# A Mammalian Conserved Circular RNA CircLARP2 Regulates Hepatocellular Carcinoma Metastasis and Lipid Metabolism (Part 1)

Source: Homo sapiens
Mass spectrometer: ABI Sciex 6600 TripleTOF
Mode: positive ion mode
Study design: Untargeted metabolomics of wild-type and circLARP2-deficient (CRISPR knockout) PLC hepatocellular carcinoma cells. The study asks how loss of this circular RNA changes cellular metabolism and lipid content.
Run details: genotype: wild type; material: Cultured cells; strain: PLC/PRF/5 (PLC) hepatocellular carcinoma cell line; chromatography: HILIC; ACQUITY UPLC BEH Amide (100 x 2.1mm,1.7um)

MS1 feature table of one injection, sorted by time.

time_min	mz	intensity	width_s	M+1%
9.26	203.149	4.5e3	25	-
9.26	223.076	2.6e3	2	-
9.27	338.338	2.0e3	3	-
9.27	275.206	1.8e3	9	-
9.27	355.152	6.5e3	29	-
9.27	186.075	5.1e3	3	-
9.27	223.073	2.8e3	22	-
9.28	157.060	4.7e3	27	-
9.30	111.054	2.3e3	27	-
9.30	343.646	2.4e3	10	-
9.30	401.138	5.1e3	1	-
9.31	192.031	2.8e3	22	-
9.32	249.053	3.6e3	30	-
9.32	264.045	2.2e3	5	17
9.32	189.133	1.9e3	19	-
9.33	218.185	4.1e3	19	-
9.33	118.085	2.1e3	41	-
9.33	401.141	4.8e3	5	-
9.33	264.049	1.9e3	18	-
9.34	686.282	1.8e3	13	-
9.36	368.138	2.1e3	4	-
9.37	171.147	2.8e3	2	-
9.38	146.026	2.0e3	31	-
9.38	111.091	3.3e3	28	-
9.39	171.148	3.2e3	26	-
9.39	104.106	2.3e3	10	-
9.39	427.095	2.8e3	3	-
9.39	437.913	2.0e3	2	-
9.42	176.123	5.1e3	3	-
9.42	401.145	5.5e3	2	-
9.42	348.068	3.1e3	21	-
9.42	194.116	1.9e3	9	-
9.43	222.028	2.1e3	15	-
9.43	72.080	1.0e4	37	-
9.43	158.165	2.5e3	26	-
9.43	241.029	2.1e3	6	-
9.44	343.144	5.5e3	16	7
9.44	186.077	4.2e3	11	-
9.44	427.101	2.6e3	4	-
9.44	401.138	4.5e3	3	-
9.44	251.095	2.4e3	13	-
9.44	166.064	1.9e3	5	-
9.45	242.642	2.7e3	14	-
9.46	401.145	5.0e3	6	-
9.48	427.096	2.5e3	10	-
9.48	428.034	2.1e3	11	-
9.49	222.027	2.1e3	14	-
9.49	241.031	1.9e3	11	14
9.49	296.116	3.2e3	14	-
9.50	205.083	2.6e3	3	-
9.53	218.184	3.2e3	7	-
9.53	146.980	2.1e3	15	-
9.54	218.185	4.0e3	13	-
9.54	171.148	2.7e3	16	-
9.54	147.112	2.5e3	11	-
9.54	183.508	2.0e3	6	-
9.55	298.185	3.8e3	6	-
9.56	242.643	2.0e3	9	34
9.56	263.049	2.3e3	2	-
9.58	157.077	3.0e3	2	-
9.58	192.034	1.9e3	4	-
9.68	622.027	3.9e3	25	-
9.76	111.091	4.0e3	42	8
9.96	339.344	3.0e3	23	-
10.45	274.273	9.2e3	60	-
10.77	536.162	1.9e3	62	-
11.29	340.350	1.9e3	44	-
11.49	327.077	1.8e3	17	-
